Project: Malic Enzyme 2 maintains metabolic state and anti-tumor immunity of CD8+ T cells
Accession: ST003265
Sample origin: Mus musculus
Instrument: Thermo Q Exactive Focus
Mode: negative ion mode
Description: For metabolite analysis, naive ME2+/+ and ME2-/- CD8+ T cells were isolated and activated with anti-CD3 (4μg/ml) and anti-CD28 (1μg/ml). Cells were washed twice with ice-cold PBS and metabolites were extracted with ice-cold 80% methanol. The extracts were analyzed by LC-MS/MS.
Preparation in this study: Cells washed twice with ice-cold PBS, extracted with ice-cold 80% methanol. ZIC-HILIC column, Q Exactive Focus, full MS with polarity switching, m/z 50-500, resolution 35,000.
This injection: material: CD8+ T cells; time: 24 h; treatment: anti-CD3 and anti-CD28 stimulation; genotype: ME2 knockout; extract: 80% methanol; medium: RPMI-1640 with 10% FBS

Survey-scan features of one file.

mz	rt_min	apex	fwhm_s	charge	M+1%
839.249	6.47	2.0e5	13	-	-
902.764	6.47	1.5e5	18	-	-
840.005	6.48	7.4e5	150	-	-
604.998	6.48	2.7e5	27	-	-
870.681	6.48	2.1e5	78	-	-
695.669	6.48	1.4e5	67	-	-
839.339	6.50	5.1e5	158	-	-
411.318	6.50	1.9e5	23	-	-
106.041	6.51	7.4e5	4	-	-
126.905	6.51	4.9e5	13	-	-
587.996	6.51	3.3e5	111	-	-
980.016	6.51	1.9e5	14	-	-
695.654	6.51	1.7e5	40	-	-
804.670	6.51	1.6e5	76	-	-
486.497	6.51	1.3e5	143	-	-
839.748	6.53	2.3e5	15	-	-
728.673	6.53	2.0e5	43	-	-
479.327	6.53	1.8e5	48	-	-
543.494	6.54	2.5e5	183	-	-
698.317	6.54	1.5e5	21	-	-
517.991	6.56	6.2e5	175	-	-
438.486	6.56	2.6e5	138	-	-
781.010	6.56	2.2e5	17	-	-
838.329	6.56	1.4e5	34	-	-
862.512	6.56	1.3e5	15	-	-
514.662	6.58	2.1e5	74	-	-
893.251	6.58	1.6e5	72	-	-
443.326	6.58	1.6e5	30	-	-
594.500	6.58	1.3e5	30	-	-
876.672	6.58	1.3e5	27	-	-
625.329	6.59	1.4e5	32	-	-
496.995	6.61	3.9e5	42	-	-
763.343	6.61	1.9e5	30	-	-
863.012	6.61	1.3e5	70	-	-
108.920	6.62	5.2e5	195	-	-
766.671	6.64	6.2e5	139	-	-
864.010	6.64	1.9e5	86	-	-
782.010	6.64	1.6e5	139	-	-
499.312	6.64	1.3e5	47	-	-
550.664	6.65	3.4e5	68	-	-
838.340	6.65	1.4e5	73	-	-
357.982	6.67	6.7e5	183	-	-
835.512	6.67	3.1e5	19	-	-
764.008	6.67	3.0e5	79	-	-
878.759	6.67	2.6e5	19	1	67
836.344	6.67	1.6e5	53	-	-
733.998	6.67	1.5e5	49	-	-
746.340	6.67	1.3e5	15	-	-
890.512	6.68	4.3e5	78	-	-
768.668	6.68	3.0e5	82	-	-
693.337	6.70	5.7e5	165	1	23
927.013	6.70	2.0e5	14	-	-
851.758	6.70	1.6e5	47	-	-
819.009	6.70	1.5e5	65	-	-
784.505	6.70	1.5e5	10	-	-
768.987	6.70	1.3e5	14	-	-
410.653	6.71	2.2e5	129	-	-
837.257	6.71	2.2e5	18	-	-
493.967	6.71	1.5e5	203	-	-
622.666	6.73	1.9e5	36	-	-
865.508	6.73	1.4e5	56	-	-
106.041	6.74	7.7e5	6	-	-
785.671	6.74	4.2e5	117	-	-
840.990	6.76	1.4e5	12	-	-
639.668	6.77	1.4e5	61	-	-
840.324	6.77	1.3e5	92	-	-
409.987	6.79	8.4e5	194	-	-
768.003	6.79	3.8e5	114	-	-
786.336	6.79	3.4e5	118	-	-
481.324	6.79	2.9e5	106	-	-
877.261	6.79	2.9e5	25	-	-
904.262	6.79	2.1e5	61	-	-
747.672	6.79	2.1e5	48	-	-
863.511	6.79	1.9e5	24	-	-
590.659	6.79	1.4e5	65	-	-
870.015	6.79	1.3e5	39	-	-
801.341	6.80	3.1e5	37	-	-
842.003	6.80	1.8e5	77	-	-
837.677	6.80	1.5e5	17	-	-
927.678	6.80	1.5e5	56	-	-
818.343	6.80	1.4e5	18	-	-
837.342	6.82	7.5e5	170	-	-
837.509	6.82	6.4e5	115	1	85
429.652	6.82	2.3e5	13	-	-
660.665	6.82	2.2e5	95	-	-
694.988	6.82	1.3e5	10	-	-
515.994	6.83	7.7e5	169	-	-
327.486	6.83	6.2e5	171	-	-
675.004	6.83	1.7e5	46	-	-
888.515	6.83	1.5e5	25	-	-
412.982	6.83	1.4e5	146	-	-
782.342	6.85	3.9e5	123	-	-
728.007	6.85	2.1e5	62	-	-
879.002	6.85	1.8e5	10	-	-
757.504	6.85	1.4e5	13	-	-
925.681	6.85	1.3e5	30	-	-
729.339	6.86	2.9e5	106	-	-
850.260	6.86	1.7e5	68	-	-
695.669	6.88	2.1e5	42	-	-
982.012	6.88	1.4e5	85	-	-
516.659	6.90	4.5e5	58	-	-
353.988	6.90	4.2e5	187	-	-
168.067	6.90	2.8e5	26	-	-
893.009	6.90	2.6e5	67	-	-
499.312	6.90	1.6e5	70	-	-
821.006	6.90	1.5e5	64	-	-
498.992	6.91	7.7e5	166	-	-
551.995	6.91	4.5e5	158	-	-
554.658	6.91	2.0e5	17	-	-
840.246	6.91	1.9e5	64	-	-
106.041	6.93	1.6e6	5	-	-
695.334	6.93	9.3e5	171	-	-
83.025	6.93	9.3e5	5	-	-
697.332	6.93	4.7e5	112	-	-
331.480	6.94	6.1e5	192	-	-
490.491	6.94	5.6e5	212	-	-
834.014	6.94	2.4e5	109	-	-
569.996	6.94	2.0e5	51	-	-
698.316	6.94	1.9e5	24	-	-
461.659	6.94	1.6e5	47	-	-
803.338	6.96	3.1e5	21	-	-
501.655	6.96	2.5e5	24	-	-
749.003	6.96	2.5e5	39	-	-
462.325	6.96	2.1e5	56	-	-
879.259	6.96	2.0e5	23	-	-
840.504	6.96	2.0e5	6	-	-
658.002	6.96	1.8e5	26	-	-
463.471	6.96	1.6e5	25	-	-
499.990	6.96	1.5e5	56	-	-
491.489	6.97	4.8e5	175	-	-
605.664	6.97	3.4e5	85	-	-
877.761	6.97	3.1e5	49	-	-
464.470	6.97	2.3e5	48	-	-
447.320	6.97	1.9e5	120	-	-
866.008	6.97	1.7e5	18	-	-
501.975	6.97	1.7e5	59	-	-
502.320	6.97	1.6e5	46	-	-
799.344	6.97	1.6e5	77	-	-
498.659	6.97	1.4e5	5	-	-
500.323	6.99	5.8e5	154	-	-
730.004	6.99	4.0e5	140	-	-
623.332	6.99	2.2e5	59	-	-
483.321	6.99	1.6e5	37	-	-
836.260	6.99	1.6e5	16	-	-
408.988	7.00	5.1e5	159	-	-
834.680	7.00	2.9e5	100	-	-
784.008	7.00	2.7e5	26	2	53
519.322	7.00	1.6e5	34	-	-
467.465	7.00	1.5e5	112	-	-
894.007	7.00	1.4e5	42	-	-
462.990	7.02	1.1e6	183	-	-
597.496	7.02	2.4e5	51	-	-
838.253	7.02	2.3e5	35	-	-
549.998	7.02	2.0e5	17	-	-
978.684	7.02	1.4e5	37	-	-
411.984	7.03	4.7e5	184	-	-
481.990	7.03	2.7e5	44	-	-
731.004	7.03	1.6e5	53	-	-
499.324	7.03	1.3e5	47	-	-
889.514	7.05	2.9e5	47	-	-
839.658	7.05	2.5e5	20	-	-
875.265	7.05	1.9e5	13	-	-
110.917	7.05	1.9e5	167	-	-
768.989	7.05	1.4e5	27	-	-
385.963	7.05	1.3e5	48	-	-
865.507	7.06	2.0e5	11	-	-
276.480	7.06	1.7e5	101	-	-
425.658	7.08	2.1e5	64	-	-
980.681	7.08	1.9e5	55	-	-
732.001	7.09	3.9e5	126	-	-
678.332	7.09	2.4e5	57	-	-
675.669	7.09	2.1e5	55	-	-
624.997	7.09	1.9e5	47	-	-
864.509	7.09	1.9e5	36	-	-
853.256	7.09	1.3e5	13	-	-
552.661	7.11	4.9e5	115	-	-
892.010	7.11	4.4e5	41	-	-
876.263	7.11	2.3e5	33	-	-
769.999	7.11	1.4e5	7	-	-
594.500	7.11	1.3e5	18	-	-
197.974	7.12	1.9e6	213	-	-
406.991	7.12	1.7e5	121	-	-
902.765	7.12	1.4e5	20	-	-
770.256	7.12	1.3e5	5	-	-
330.482	7.14	1.1e6	201	-	-
696.000	7.14	7.6e5	158	-	-
460.993	7.14	6.6e5	204	-	-
497.660	7.14	5.8e5	153	-	-
872.012	7.14	3.8e5	116	1	31
500.644	7.14	2.4e5	23	-	-
786.005	7.14	2.2e5	20	-	-
624.663	7.14	2.1e5	47	-	-
851.758	7.14	1.9e5	46	-	-
501.309	7.14	1.8e5	43	-	-
840.990	7.14	1.7e5	5	-	-
391.654	7.14	1.5e5	80	-	-
458.996	7.14	1.4e5	162	-	-
787.667	7.14	1.4e5	23	-	-
426.989	7.15	4.1e5	133	-	-
892.509	7.15	3.3e5	94	-	-
513.997	7.15	3.1e5	154	-	-
748.338	7.15	2.8e5	49	-	-
604.333	7.15	2.4e5	33	-	-
146.967	7.15	2.1e5	105	-	-
695.003	7.15	1.7e5	55	-	-
905.261	7.17	1.9e5	43	-	-
499.657	7.18	7.4e5	132	-	-
766.006	7.18	5.2e5	135	-	-
426.324	7.18	3.4e5	87	-	-
802.007	7.18	2.9e5	52	-	-
871.346	7.18	2.7e5	72	-	-
461.659	7.18	1.6e5	21	-	-
891.756	7.18	1.5e5	76	-	-
534.327	7.18	1.3e5	13	-	-
551.329	7.20	4.3e5	129	-	-
410.986	7.20	4.1e5	141	-	-
496.329	7.20	2.4e5	65	-	-
695.654	7.20	1.4e5	18	-	-
785.005	7.21	6.4e5	149	-	-
427.655	7.21	4.6e5	139	-	-
891.012	7.21	4.0e5	66	-	-
677.667	7.21	2.9e5	45	-	-
514.995	7.21	2.6e5	153	-	-
542.495	7.21	2.4e5	156	-	-
519.322	7.21	1.8e5	18	-	-
642.997	7.21	1.7e5	35	-	-
430.318	7.21	1.6e5	28	-	-
329.483	7.23	1.2e6	199	-	-
461.992	7.23	5.8e5	187	-	-
246.983	7.23	5.1e5	211	-	-
199.971	7.23	4.6e5	200	-	-
436.489	7.23	4.5e5	165	-	-
358.981	7.23	4.3e5	180	-	-
518.657	7.23	2.5e5	62	-	-
483.321	7.23	1.7e5	9	-	-
675.004	7.23	1.6e5	58	-	-
439.484	7.23	1.6e5	133	-	-
405.993	7.23	1.3e5	33	-	-
730.670	7.24	3.9e5	96	-	-
443.991	7.24	2.6e5	92	-	-
875.341	7.24	2.3e5	133	-	-
466.467	7.24	2.1e5	124	-	-
866.506	7.24	1.3e5	17	-	-
784.339	7.26	5.6e5	160	-	-
555.323	7.26	1.7e5	37	-	-
463.989	7.28	6.5e5	188	-	-
836.510	7.28	5.1e5	98	-	-
465.986	7.28	2.8e5	134	-	-
732.667	7.28	2.5e5	45	-	-
446.654	7.28	2.5e5	70	-	-
641.665	7.28	2.3e5	87	-	-
332.960	7.28	1.9e5	196	-	-
820.340	7.28	1.7e5	50	-	-
837.676	7.28	1.6e5	46	-	-
902.265	7.28	1.3e5	8	-	-
123.949	7.29	6.9e5	196	-	-
890.013	7.29	3.3e5	89	-	-
213.018	7.29	2.6e5	69	-	-
300.985	7.29	1.5e5	146	-	-
838.674	7.31	6.3e5	164	-	-
489.492	7.31	6.2e5	197	-	-
435.490	7.31	4.7e5	170	-	-
835.345	7.31	4.5e5	104	-	-
500.989	7.31	3.8e5	69	-	-
122.976	7.31	3.8e5	91	-	-
692.006	7.31	2.5e5	99	-	-
925.681	7.31	1.8e5	16	-	-
657.336	7.31	1.8e5	68	-	-
876.673	7.31	1.5e5	31	-	-
467.465	7.31	1.5e5	55	-	-
571.993	7.31	1.4e5	118	-	-
144.970	7.32	1.4e6	200	-	-
356.984	7.32	1.1e6	205	-	-
874.009	7.32	3.9e5	103	-	-
802.672	7.32	2.8e5	134	-	-
125.899	7.32	2.1e5	31	-	-
804.004	7.32	2.1e5	100	-	-
819.674	7.32	1.6e5	55	-	-
870.015	7.32	1.6e5	17	-	-
518.311	7.32	1.3e5	47	-	-
696.335	7.32	1.3e5	15	-	-
89.970	7.34	1.7e6	202	-	-
114.936	7.34	1.4e6	30	-	-
123.902	7.34	7.7e5	31	-	-
116.935	7.34	6.7e5	31	-	-
783.673	7.34	5.5e5	133	-	-
764.674	7.34	4.2e5	42	-	-
428.320	7.34	4.0e5	100	-	-
731.336	7.34	3.9e5	54	-	-
623.997	7.34	3.3e5	206	-	-
125.901	7.34	2.9e5	30	-	-
518.989	7.34	2.4e5	73	-	-
134.866	7.34	2.0e5	57	-	-
433.493	7.34	1.3e5	45	-	-
890.758	7.34	1.3e5	53	-	-
74.940	7.35	6.6e5	200	-	-
407.990	7.35	5.7e5	194	-	-
767.337	7.35	4.7e5	87	-	-
891.511	7.35	4.5e5	93	-	-
302.982	7.35	2.6e5	149	-	-
482.655	7.35	2.3e5	36	-	-
749.669	7.35	1.8e5	49	-	-
679.663	7.35	1.5e5	46	-	-
839.662	7.35	1.5e5	8	-	-
384.965	7.35	1.5e5	59	-	-
359.979	7.35	1.4e5	166	-	-
893.750	7.35	1.4e5	21	-	-
355.985	7.37	1.1e6	199	-	-
354.987	7.37	1.0e6	196	-	-
872.678	7.37	4.1e5	132	-	-
384.484	7.37	4.0e5	170	-	-
874.675	7.37	3.2e5	108	-	-
480.658	7.37	3.0e5	57	-	-
586.665	7.37	2.6e5	31	-	-
499.978	7.37	2.0e5	176	-	-
849.262	7.37	1.6e5	61	-	-
903.264	7.37	1.4e5	101	2	135
301.983	7.38	1.1e6	214	-	-
839.008	7.38	6.8e5	143	-	-
692.672	7.38	4.4e5	132	-	-
463.656	7.38	2.3e5	30	-	-
879.502	7.38	1.3e5	22	-	-
381.488	7.40	4.2e5	184	-	-
445.323	7.40	3.8e5	132	-	-
878.260	7.40	3.1e5	17	-	-
434.492	7.40	2.8e5	74	-	-
865.009	7.40	2.0e5	25	1	84
746.341	7.40	1.5e5	37	-	-
106.923	7.41	5.0e5	206	-	-
659.333	7.41	2.5e5	42	-	-
979.350	7.41	2.0e5	20	-	-
875.763	7.41	1.9e5	27	-	-
892.253	7.41	1.8e5	116	-	-
516.992	7.43	4.4e5	145	-	-
408.656	7.43	2.3e5	32	-	-
380.490	7.43	2.3e5	94	-	-
733.333	7.43	1.8e5	26	-	-
493.486	7.43	1.6e5	126	-	-
326.488	7.43	1.6e5	103	-	-
838.342	7.43	1.6e5	19	-	-
691.340	7.43	1.3e5	72	-	-
303.980	7.44	8.6e5	215	-	-
445.988	7.44	3.5e5	78	-	-
800.675	7.44	2.6e5	76	-	-
849.761	7.44	1.7e5	95	-	-
694.003	7.46	8.1e5	161	-	-
464.987	7.46	7.3e5	208	-	-
132.868	7.46	5.5e5	84	-	-
873.344	7.46	4.2e5	98	-	-
91.967	7.46	3.1e5	193	-	-
568.997	7.46	2.1e5	111	-	-
687.546	7.46	1.7e5	12	1	64
608.327	7.46	1.5e5	78	-	-
863.012	7.46	1.4e5	15	-	-
737.539	7.47	8.5e5	10	1	43
836.676	7.47	6.5e5	168	-	-
250.977	7.47	5.8e5	218	-	-
835.013	7.47	3.4e5	62	-	-
492.488	7.47	3.1e5	150	-	-
781.676	7.47	3.0e5	39	-	-
385.482	7.47	2.7e5	89	-	-
607.661	7.47	2.0e5	42	-	-
761.583	7.47	1.8e5	11	-	-
747.006	7.47	1.6e5	105	-	-
905.760	7.47	1.5e5	45	-	-
836.260	7.47	1.5e5	16	-	-
534.327	7.47	1.5e5	25	-	-
696.666	7.49	6.5e5	147	-	-
783.008	7.49	6.0e5	165	-	-
735.523	7.49	5.1e5	9	1	48
428.986	7.49	3.2e5	149	-	-
444.657	7.49	2.9e5	127	-	-
876.762	7.49	2.9e5	78	-	-
837.755	7.49	2.1e5	93	2	105
625.995	7.49	1.7e5	182	-	-
437.487	7.50	4.2e5	169	-	-
517.325	7.50	3.7e5	31	-	-
787.002	7.50	3.2e5	81	-	-
622.000	7.50	2.2e5	205	-	-
695.653	7.50	1.4e5	26	-	-
299.986	7.52	4.9e5	210	-	-
106.041	7.52	4.0e5	17	-	-
678.998	7.52	2.6e5	43	-	-
358.463	7.52	2.5e5	190	-	-
876.007	7.52	2.1e5	108	-	-
848.762	7.52	1.5e5	8	-	-
443.326	7.52	1.5e5	55	-	-
430.317	7.52	1.4e5	5	-	-
902.765	7.52	1.3e5	8	-	-
838.008	7.53	1.5e6	166	-	-
553.326	7.53	4.3e5	140	-	-
492.968	7.53	2.1e5	87	-	-
893.508	7.53	2.0e5	60	-	-
840.745	7.53	2.0e5	12	-	-
800.009	7.53	1.9e5	21	-	-
541.497	7.53	1.7e5	70	-	-
694.337	7.53	1.3e5	15	-	-
733.999	7.53	1.3e5	21	-	-
328.485	7.55	1.1e6	175	-	-
125.947	7.55	6.9e5	204	-	-
